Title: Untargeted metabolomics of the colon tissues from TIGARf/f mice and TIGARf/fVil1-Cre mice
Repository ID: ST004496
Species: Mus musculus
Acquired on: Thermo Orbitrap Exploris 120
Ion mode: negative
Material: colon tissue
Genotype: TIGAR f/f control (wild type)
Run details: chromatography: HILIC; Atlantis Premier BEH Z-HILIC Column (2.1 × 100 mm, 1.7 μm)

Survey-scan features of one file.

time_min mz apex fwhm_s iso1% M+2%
5.54 313.0137 4.8e5 3 - -
5.54 446.9648 4.3e5 3 - -
5.54 365.0528 3.6e5 4 - -
5.55 202.0788 2.3e6 4 12 -
5.55 954.1209 8.4e5 3 - -
5.55 402.9945 5.7e5 2 - -
5.55 563.0686 5.6e5 3 - -
5.55 558.0644 2.8e6 4 18 5
5.55 302.5335 2.1e6 3 27 -
5.55 111.0200 7.7e5 3 - -
5.55 644.0302 6.4e5 3 23 -
5.55 976.1028 5.6e5 3 - -
5.55 628.0561 3.1e6 4 20 5
5.55 89.0244 2.6e6 2 - -
5.55 145.0143 2.1e6 3 - -
5.55 228.9575 7.5e5 2 - -
5.55 372.0696 4.4e5 2 - -
5.55 209.0303 3.8e5 5 - -
5.55 362.9338 3.7e5 2 - -
5.56 380.9444 2.5e6 2 - -
5.56 248.9571 1.8e6 2 6 -
5.56 398.9551 1.7e6 1 - -
5.56 314.0188 1.4e6 4 - -
5.56 165.0405 8.7e5 5 - -
5.56 269.9159 6.8e5 2 20 -
5.56 152.0023 6.1e5 2 - -
5.56 179.8921 5.7e5 3 - -
5.56 648.0961 3.9e5 2 24 -
5.56 253.0500 3.7e5 3 - -
5.56 470.0468 3.1e6 2 12 5
5.56 399.0095 9.3e5 3 - -
5.56 180.8999 8.4e5 3 - -
5.56 74.0248 7.7e5 22 - -
5.56 361.0171 6.2e5 2 - -
5.56 210.0078 6.1e5 2 - -
5.56 195.9921 5.5e5 2 - -
5.56 192.8999 5.0e5 2 - -
5.56 798.0543 4.8e5 2 - -
5.56 103.0037 4.5e5 3 - -
5.56 207.0147 4.3e5 2 - -
5.57 75.0088 6.6e5 3 - -
5.57 399.9738 5.1e5 2 - -
5.57 282.0385 4.0e5 4 - -
5.57 87.0087 7.4e5 4 - -
5.57 186.0408 5.8e5 2 - -
5.57 199.0013 4.5e5 3 - -
5.57 752.1321 3.9e5 3 29 -
5.58 173.0091 6.3e5 3 - -
5.58 113.0244 5.9e5 2 - -
5.58 574.1941 3.4e5 3 43 -
5.58 85.0295 5.4e5 2 - -
5.58 132.0302 4.6e5 3 - -
5.58 337.0777 3.4e5 2 18 -
5.59 115.0037 7.8e5 3 - -
5.59 194.9058 4.2e5 2 - -
5.59 133.0143 1.9e6 7 - -
5.59 201.0255 1.1e6 8 - -
5.59 274.1045 8.5e5 3 13 -
5.59 128.0354 7.6e5 4 7 -
5.59 113.0245 7.0e5 1 - -
5.59 148.0332 6.9e5 1 - -
5.60 239.9618 1.5e6 1 - -
5.60 174.0408 1.0e6 2 8 -
5.60 83.0251 6.7e5 6 - -
5.60 251.0036 6.2e5 2 - -
5.60 124.0074 1.9e6 2 - -
5.60 481.0499 1.0e6 2 18 -
5.60 313.0444 3.7e5 4 - -
5.60 349.0578 3.5e5 3 17 -
5.61 75.0088 3.0e6 1 - -
5.61 85.0295 1.4e6 3 - -
5.61 367.0685 8.2e5 2 15 -
5.61 459.0307 8.1e5 2 13 -
5.61 184.9548 3.5e5 2 - -
5.61 303.0530 1.8e6 1 10 -
5.61 328.9372 9.8e5 2 - -
5.61 103.0401 8.9e5 2 - -
5.61 168.9812 6.1e5 4 - -
5.61 154.0180 5.8e5 3 - -
5.61 302.0569 4.2e5 1 - -
5.61 255.9357 4.0e5 3 - -
5.62 362.0407 2.9e6 2 15 45
5.62 239.9618 2.1e6 2 4 9
5.62 211.0013 7.3e5 3 - -
5.62 217.9798 5.9e5 3 - -
5.62 319.0479 5.7e5 2 - -
5.62 124.0074 2.4e6 2 - -
5.62 437.0334 2.1e6 2 13 4
5.62 136.0074 2.0e6 2 - -
5.62 306.9400 1.2e6 2 13 -
5.62 291.0529 9.2e5 2 10 -
5.62 116.9286 8.2e5 2 - -
5.63 78.9590 3.5e6 1 - -
5.63 172.9547 8.6e5 2 - -
5.63 456.9925 6.1e5 2 - -
5.63 88.9880 5.6e5 2 - -
5.63 382.5498 1.6e6 4 25 -
5.63 117.0194 1.3e6 4 - -
5.63 195.9921 9.9e5 3 - -
5.63 429.0578 6.2e5 2 13 -
5.63 323.1461 6.1e5 5 - -
5.63 349.0214 5.5e5 2 - -
5.63 325.0307 5.4e5 2 - -
5.63 473.0312 4.3e5 1 - -
5.63 228.9966 3.7e5 2 - -
5.64 351.0371 3.1e6 2 12 -
5.64 379.0321 3.0e6 1 13 4
5.64 307.0478 2.3e6 1 9 -
5.64 569.0801 1.2e6 1 - -
5.64 152.0023 1.2e6 2 - -
5.64 409.0426 1.1e6 2 15 -
5.64 350.0407 7.1e5 1 18 52
5.64 378.0356 7.0e5 1 - -
5.64 279.0527 6.2e5 1 - -
5.64 306.0515 6.1e5 1 - -
5.64 406.0305 6.0e5 2 - -
5.64 445.0191 5.5e5 2 - -
5.64 407.0271 3.0e6 1 12 -
5.64 136.0332 2.9e6 2 - -
5.64 425.0374 2.5e6 1 14 -
5.64 473.0464 2.4e6 1 10 -
5.64 438.9812 8.7e5 4 - -
5.64 424.0410 5.4e5 1 - -
5.64 479.9481 5.1e5 1 - -
5.64 254.9912 1.2e6 2 - -
5.64 298.0239 1.1e6 6 - -
5.64 314.0188 9.8e5 1 - -
5.64 312.9776 5.7e5 1 - -
5.64 375.0692 5.3e5 1 - -
5.64 353.0719 4.1e5 1 - -
5.64 226.9963 3.4e5 1 - -
5.65 282.0289 3.5e6 2 10 -
5.65 296.0082 1.9e6 6 - -
5.65 243.0187 1.1e6 1 - -
5.65 182.9969 8.5e5 3 - -
5.65 280.0132 7.6e5 2 - -
5.65 213.0075 7.1e5 1 - -
5.65 766.1078 5.9e5 4 42 -
5.65 476.9370 4.5e5 4 - -
5.65 227.0231 6.4e5 2 - -
5.65 273.0381 4.9e5 2 - -
5.66 236.9027 1.4e6 4 - -
5.66 334.8797 1.3e6 3 - -
5.66 512.8226 1.0e6 4 - -
5.66 398.8857 9.8e5 4 - -
5.66 316.8691 8.3e5 4 - -
5.66 390.8998 6.5e5 2 - -
5.66 196.9507 5.1e5 3 - -
5.66 452.1341 3.8e5 3 - -
5.66 330.8794 3.8e5 5 - -
5.66 560.9039 3.7e5 3 - -
5.66 216.9284 3.3e6 4 - -
5.66 198.9179 2.7e6 4 - -
5.66 314.9054 2.3e6 4 - -
5.66 292.9235 1.7e6 4 - -
5.66 178.9402 1.7e6 3 - -
5.66 278.9496 1.7e6 3 - -
5.66 80.9633 8.7e5 3 - -
5.66 254.9132 6.6e5 2 - -
5.66 436.8276 5.1e5 2 - -
5.66 412.8819 4.9e5 2 - -
5.66 382.9601 4.8e5 3 - -
5.66 296.8948 4.2e5 4 - -
5.66 202.9323 4.0e5 4 - -
5.66 232.9024 3.6e5 4 - -
5.67 462.9266 3.6e6 3 7 -
5.67 111.0088 1.1e6 5 - -
5.67 348.9897 5.8e5 3 - -
5.67 425.0072 4.7e5 4 - -
5.67 412.8692 3.6e5 2 - -
5.67 740.1874 3.5e5 3 - -
5.67 363.9893 3.5e5 4 - -
5.67 580.9221 3.4e5 4 - -
5.67 460.9629 2.7e6 3 6 -
5.67 196.8948 2.7e6 3 - -
5.67 607.0210 8.5e5 4 - -
5.67 378.9597 4.8e5 4 - -
5.68 203.0866 2.3e6 4 - -
5.68 633.1201 1.5e6 2 31 -
5.68 509.0441 1.2e6 2 16 -
5.68 511.0076 7.7e5 3 - -
5.68 535.1432 5.8e5 2 29 -
5.68 178.8843 4.4e5 5 - -
5.68 362.9858 3.5e6 4 - -
5.68 88.0404 2.0e6 5 - -
5.68 753.0788 4.7e5 4 - -
5.68 544.0837 4.6e5 4 - -
5.69 225.0169 1.4e6 3 - -
5.69 201.0710 1.3e6 4 23 17
5.69 608.9848 7.6e5 3 24 -
5.69 558.9402 5.4e5 4 - -
5.69 322.9939 4.4e5 3 - -
5.69 375.0692 5.5e5 2 - -
5.69 152.9863 1.3e6 2 - -
5.69 105.0194 8.7e5 4 - -
5.69 174.9469 7.4e5 5 - -
5.69 80.9651 3.4e5 3 - -
5.70 473.0464 2.1e6 3 13 -
5.70 138.9802 5.7e5 5 - -
5.70 731.1350 4.2e5 2 - -
